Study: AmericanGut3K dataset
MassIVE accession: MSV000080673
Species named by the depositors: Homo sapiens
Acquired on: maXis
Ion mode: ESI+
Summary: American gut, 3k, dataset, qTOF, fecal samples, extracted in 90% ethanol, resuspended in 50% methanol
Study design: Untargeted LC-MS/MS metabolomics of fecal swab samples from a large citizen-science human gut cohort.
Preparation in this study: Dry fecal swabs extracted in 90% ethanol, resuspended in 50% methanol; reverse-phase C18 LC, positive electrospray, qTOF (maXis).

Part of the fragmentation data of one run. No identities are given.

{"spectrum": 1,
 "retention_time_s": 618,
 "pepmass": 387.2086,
 "mass": [385.2546, 385.2881, 341.1924, 220.9355, 220.9569, 343.2021, 184.8897, 313.1589, 345.0034, 279.9469, 260.9541, 287.1122, 148.9849, 205.1928, 342.2020, 347.0022, 280.0927, 302.8109, 323.1493, 385.0338, 255.0944, 329.1535, 354.2031, 339.0949, 80.9412, 251.0219, 295.1901, 371.2258],
 "RelativeIntensity": [100, 48, 26, 21, 15, 15, 14, 14, 12, 12, 11, 11, 11, 11, 11, 11, 10, 10, 10, 10, 10, 10, 10, 9, 9, 9, 9, 8]}

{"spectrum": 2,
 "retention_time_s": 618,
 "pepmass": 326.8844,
 "mass": [90.9764, 158.9608, 283.1514, 121.9921, 196.1749, 176.0825, 148.1382, 198.0514, 140.9755, 177.1053, 186.2267, 259.0498, 283.1824, 191.8891, 239.9212, 190.9677, 191.0667, 281.0504, 282.3161, 284.1455, 195.1058, 199.9665, 230.8743, 159.9623, 190.9036],
 "RelativeIntensity": [100, 87, 40, 23, 23, 23, 20, 19, 18, 18, 17, 17, 17, 17, 17, 16, 16, 15, 15, 14, 13, 13, 12, 11, 11]}

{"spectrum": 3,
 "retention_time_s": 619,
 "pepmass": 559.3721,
 "mass": [457.2842, 226.9536, 515.3193, 557.3857, 556.3824, 80.9477, 247.1785, 175.0293, 203.1273, 235.1259, 344.8626, 447.8893, 278.0474, 486.3418, 556.5281, 319.1135, 501.1847, 511.3223, 518.9456, 195.0977, 227.9559, 232.9851, 304.2987, 322.9792, 90.9758, 299.1463, 554.2028, 175.1337, 288.9499, 425.0895, 430.9822, 371.2198, 469.3357, 540.9380, 133.0829, 276.9240],
 "RelativeIntensity": [100, 78, 63, 60, 47, 45, 40, 38, 38, 38, 36, 35, 34, 33, 33, 32, 32, 32, 32, 31, 31, 31, 29, 29, 28, 28, 28, 27, 27, 27, 27, 26, 26, 26, 25, 25]}

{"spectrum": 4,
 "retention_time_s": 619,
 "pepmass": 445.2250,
 "mass": [443.2989, 443.3350, 399.2302, 443.2524, 423.1344, 278.1920, 133.9727, 206.8958, 311.2933, 317.8519, 363.9110, 209.0372, 251.1833, 442.9980, 146.8630, 271.0208, 387.2411, 416.3565, 347.8549, 369.1962, 159.0915, 397.0689, 443.1592, 275.9741, 309.1984, 400.2392, 204.9686, 318.9911],
 "RelativeIntensity": [100, 93, 89, 44, 27, 26, 25, 25, 25, 24, 24, 22, 20, 19, 18, 18, 18, 18, 17, 17, 16, 16, 15, 15, 15, 14, 13, 13]}

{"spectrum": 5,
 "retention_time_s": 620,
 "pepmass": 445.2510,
 "mass": [399.2300, 443.3446, 443.3020, 90.9761, 400.2339, 284.8023, 374.9704, 259.0564, 341.2066, 181.0323, 271.1157, 91.0554, 96.0612, 398.8862, 442.2196, 311.1411, 404.9897, 176.0367, 306.9015, 106.9538, 265.1685, 336.1675, 299.1496, 351.8565, 378.9766, 396.9525, 162.9991, 274.0748],
 "RelativeIntensity": [100, 92, 81, 42, 35, 34, 31, 30, 30, 29, 26, 26, 26, 26, 25, 22, 22, 21, 20, 19, 19, 18, 18, 17, 16, 16, 15, 13]}

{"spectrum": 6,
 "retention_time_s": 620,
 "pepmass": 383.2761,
 "mass": [383.2781, 80.9494, 259.1228, 151.9764, 317.1082, 280.9894, 338.3357, 203.1226, 334.9851, 380.3969, 109.0992, 381.2550, 113.9628, 315.1855, 381.1858, 90.9762],
 "RelativeIntensity": [100, 21, 11, 10, 10, 10, 8, 7, 7, 7, 7, 7, 6, 6, 6, 6]}

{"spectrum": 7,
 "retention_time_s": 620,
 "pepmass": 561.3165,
 "mass": [559.3828, 559.5121, 515.3130, 282.2833, 163.0010, 310.3103, 395.2305, 226.9457, 518.9908, 97.0661, 426.1172, 298.9871, 394.9064, 457.2498, 559.2945, 90.9727, 156.9860, 223.0734, 391.0132, 433.1964, 506.3498, 425.2952, 519.6980, 120.9872, 200.9563, 356.0176, 284.3011, 495.8698, 513.3596, 213.0544, 255.0411, 371.1495, 477.0170, 206.8942, 281.2815, 522.5952],
 "RelativeIntensity": [100, 47, 13, 11, 8, 8, 6, 6, 6, 5, 5, 5, 5, 5, 4, 4, 4, 4, 4, 4, 4, 4, 4, 4, 4, 4, 4, 4, 4, 3, 3, 3, 3, 3, 3, 3]}

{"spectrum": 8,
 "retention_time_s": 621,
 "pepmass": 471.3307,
 "mass": [471.3271, 148.9347, 90.9717, 105.0333, 469.4514, 285.1770, 119.0889, 189.0533, 426.2437, 132.9865, 367.1884, 336.0878, 468.2149, 252.1005, 304.9838, 429.9913, 301.0080, 395.3687, 468.9883, 190.8959, 469.3596, 226.9438, 401.2138, 300.9266, 404.9556, 158.9727, 451.3322],
 "RelativeIntensity": [100, 5, 5, 5, 5, 4, 4, 4, 4, 3, 3, 3, 3, 3, 3, 3, 3, 3, 3, 3, 3, 3, 3, 3, 3, 2, 2]}

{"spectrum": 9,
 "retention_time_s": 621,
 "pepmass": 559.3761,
 "mass": [559.3796, 557.3773, 87.0440, 557.4290, 448.3116, 536.3318, 354.9953, 515.3204, 335.8194, 488.9275, 515.2682, 357.2386, 516.3198, 396.8752, 495.1962, 255.0541, 259.1216, 278.9764, 289.0930, 357.1564, 158.9613, 321.8725, 469.3159, 489.3437, 480.9266, 294.9290, 415.2283, 354.8679, 539.3951, 557.4737, 228.1312, 304.9820, 322.9449, 515.0114, 472.9945, 494.9877],
 "RelativeIntensity": [100, 9, 9, 8, 7, 7, 6, 6, 5, 5, 5, 4, 4, 4, 4, 4, 4, 4, 4, 4, 4, 4, 4, 4, 3, 3, 3, 3, 3, 3, 3, 3, 3, 3, 3, 3]}

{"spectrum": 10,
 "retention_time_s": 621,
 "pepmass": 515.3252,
 "mass": [90.9771, 378.0162, 513.2833, 477.0060, 512.5121, 96.9228, 148.9829, 469.3313, 81.0299, 315.1829, 190.9001, 512.8380, 450.9926, 216.9218, 290.8305, 316.2044, 379.9123, 380.9511, 451.1055, 369.2737, 512.3823, 262.1778, 379.2169, 434.0092, 513.0001, 283.2639, 447.1596, 513.3980, 286.9920, 346.8971, 365.1743, 500.8339, 313.0430, 445.2500, 344.9729, 513.2477],
 "RelativeIntensity": [100, 100, 89, 76, 76, 70, 67, 67, 61, 61, 59, 59, 54, 52, 52, 52, 52, 52, 52, 50, 50, 48, 46, 46, 46, 43, 43, 43, 41, 41, 41, 41, 39, 39, 37, 37]}

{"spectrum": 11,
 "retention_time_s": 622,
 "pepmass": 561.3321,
 "mass": [559.3823, 559.5175, 226.9528, 515.3118, 243.1472, 310.3115, 500.2494, 158.9662, 193.2272, 359.0167, 455.0808, 205.9001, 253.1488, 488.5256, 301.1585, 490.0909, 423.3693, 107.9690, 457.2884, 234.9540, 335.1429, 371.1602, 449.2519, 382.9821, 433.0057, 459.3026, 471.2832, 327.0512, 392.1737, 522.7985, 181.0817, 260.1262, 322.9704, 457.2534, 513.2021, 559.4667],
 "RelativeIntensity": [100, 55, 14, 7, 6, 6, 6, 4, 4, 4, 4, 4, 4, 4, 4, 4, 4, 4, 4, 3, 3, 3, 3, 3, 3, 3, 3, 3, 3, 3, 3, 3, 3, 3, 3, 3]}

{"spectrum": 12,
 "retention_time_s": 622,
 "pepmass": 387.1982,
 "mass": [387.2010, 385.2573, 341.1886, 318.9913, 80.9466, 372.2267, 343.2324, 344.1664, 283.1498, 90.9797, 167.0443, 373.1948, 205.1929, 215.0675, 190.9744, 321.9877, 82.9401, 178.1671, 217.1432, 385.0906, 344.8744],
 "RelativeIntensity": [100, 52, 8, 7, 7, 7, 6, 5, 5, 4, 4, 4, 4, 4, 4, 4, 3, 3, 3, 3, 2]}

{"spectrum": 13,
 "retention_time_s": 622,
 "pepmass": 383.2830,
 "mass": [383.2786, 145.0894, 172.9214, 158.9620, 226.9581, 314.9063, 339.2564, 162.9986, 216.9295, 337.2178, 261.1451, 378.9738, 343.0203, 82.9438, 381.1912, 192.1698, 255.0567, 204.0804, 135.9699],
 "RelativeIntensity": [100, 10, 9, 8, 8, 8, 8, 7, 7, 7, 7, 7, 6, 6, 6, 6, 6, 5, 5]}

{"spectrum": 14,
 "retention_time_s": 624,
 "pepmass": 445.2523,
 "mass": [443.3382, 399.2306, 216.9157, 358.9643, 342.2070, 360.1984, 106.9608, 424.8084, 114.0586, 247.0948, 424.9840, 140.9016, 311.1258, 358.8642, 442.9962, 308.1394, 358.0405, 399.2697, 140.0698, 227.0859],
 "RelativeIntensity": [100, 34, 21, 20, 19, 19, 13, 13, 12, 12, 12, 12, 12, 12, 12, 11, 11, 10, 10, 9]}

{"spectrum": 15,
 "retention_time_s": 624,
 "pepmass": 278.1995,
 "mass": [233.1341, 140.9742, 232.1224, 85.0873, 91.0527, 235.1363, 84.0822, 107.9661, 222.9565, 117.0628, 155.0876, 80.9476, 140.9569, 149.1324, 219.2154, 231.1202, 243.0583, 208.9607, 204.0916],
 "RelativeIntensity": [100, 84, 63, 54, 41, 41, 40, 38, 38, 35, 34, 32, 29, 29, 29, 29, 28, 26, 25]}

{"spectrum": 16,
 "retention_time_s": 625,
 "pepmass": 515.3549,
 "mass": [515.3520, 513.3445, 229.1359, 513.5128, 225.0265, 279.1094, 277.0919, 455.2091, 145.0815, 204.9900, 141.1043, 304.9778, 469.3181, 512.5118, 154.9775, 256.2657, 189.0984, 431.2153, 431.3192, 241.1454, 400.8309, 512.3770, 314.1040, 411.2619, 415.1501, 491.0154],
 "RelativeIntensity": [100, 7, 6, 6, 5, 5, 5, 5, 5, 4, 4, 4, 4, 4, 3, 3, 3, 3, 3, 3, 3, 3, 3, 3, 3, 3]}

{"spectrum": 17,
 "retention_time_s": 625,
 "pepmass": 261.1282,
 "mass": [261.1283, 90.9775, 206.1172, 243.0559, 137.0938, 205.0143, 215.0692, 243.1205, 180.8767],
 "RelativeIntensity": [100, 21, 10, 5, 4, 4, 4, 4, 3]}

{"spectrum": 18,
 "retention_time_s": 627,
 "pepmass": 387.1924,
 "mass": [385.2559, 341.1944, 342.2007, 385.3005, 80.9468, 264.9731, 287.1362, 162.9924, 248.1276, 385.1920, 82.9439, 157.0887, 385.2171, 218.9202, 261.1144, 320.8558, 384.2727, 119.0889, 238.9550, 145.9893, 343.1612],
 "RelativeIntensity": [100, 63, 46, 36, 32, 32, 21, 21, 19, 18, 17, 15, 15, 14, 14, 13, 13, 13, 12, 11, 11]}

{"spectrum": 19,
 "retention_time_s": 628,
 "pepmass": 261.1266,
 "mass": [261.1306, 161.1071, 214.1841, 219.1003, 189.1209, 147.0803, 256.8847],
 "RelativeIntensity": [100, 8, 8, 7, 6, 6, 5]}

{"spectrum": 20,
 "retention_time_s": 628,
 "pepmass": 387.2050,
 "mass": [385.2586, 341.2016, 90.9801, 218.9142, 216.9585, 133.0845, 298.8355, 219.0589, 222.0933, 250.1092, 225.0361, 319.9991, 319.2066, 252.2115, 283.0334, 80.9451, 319.0117, 342.1917],
 "RelativeIntensity": [100, 54, 20, 16, 15, 14, 14, 13, 12, 11, 11, 11, 10, 9, 9, 8, 8, 8]}

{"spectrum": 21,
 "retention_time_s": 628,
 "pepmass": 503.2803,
 "mass": [503.2835, 457.2778, 192.1249, 287.2596, 501.3286, 140.0676, 278.0977, 93.0697, 256.9517, 241.0978, 269.1704, 273.0309, 289.9348, 473.1040, 216.8918, 477.3338, 170.9620, 233.1907, 377.2046, 447.2577, 433.0134],
 "RelativeIntensity": [100, 11, 9, 6, 6, 5, 5, 4, 4, 4, 4, 4, 4, 4, 3, 3, 3, 3, 3, 3, 3]}

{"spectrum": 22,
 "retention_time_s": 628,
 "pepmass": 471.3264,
 "mass": [471.3257, 468.2610, 138.9774, 336.9928, 268.1417, 147.1180, 81.0706, 358.8797, 469.3778, 469.1976, 304.9830, 400.9478, 468.3416, 425.2862, 433.0104, 430.9862],
 "RelativeIntensity": [100, 8, 7, 6, 6, 6, 5, 5, 5, 4, 4, 4, 4, 4, 4, 4]}

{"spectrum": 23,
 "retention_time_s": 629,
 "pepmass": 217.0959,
 "mass": [90.9769, 80.9475, 157.0288, 176.1447],
 "RelativeIntensity": [100, 84, 51, 21]}

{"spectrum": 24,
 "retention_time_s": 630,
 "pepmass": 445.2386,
 "mass": [445.2428, 399.2355, 443.3364, 443.2875, 442.3517, 126.1254, 151.0416, 226.9506, 124.0850, 391.7066, 175.0357, 307.0050, 311.9305, 177.9456, 319.0038, 82.9476, 443.1581, 262.9159],
 "RelativeIntensity": [100, 30, 30, 18, 7, 6, 5, 5, 5, 5, 4, 4, 4, 3, 3, 3, 3, 3]}

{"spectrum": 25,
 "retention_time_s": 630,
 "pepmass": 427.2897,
 "mass": [261.0161, 333.1265, 177.1664, 170.9677, 237.1126, 117.0659, 90.9631, 424.4749, 425.3658, 122.9826, 370.1411, 425.2275, 359.1802, 198.9853, 425.3166, 190.9708, 262.9924, 312.8330],
 "RelativeIntensity": [100, 100, 92, 89, 89, 83, 78, 78, 78, 72, 69, 69, 67, 61, 58, 56, 44, 44]}
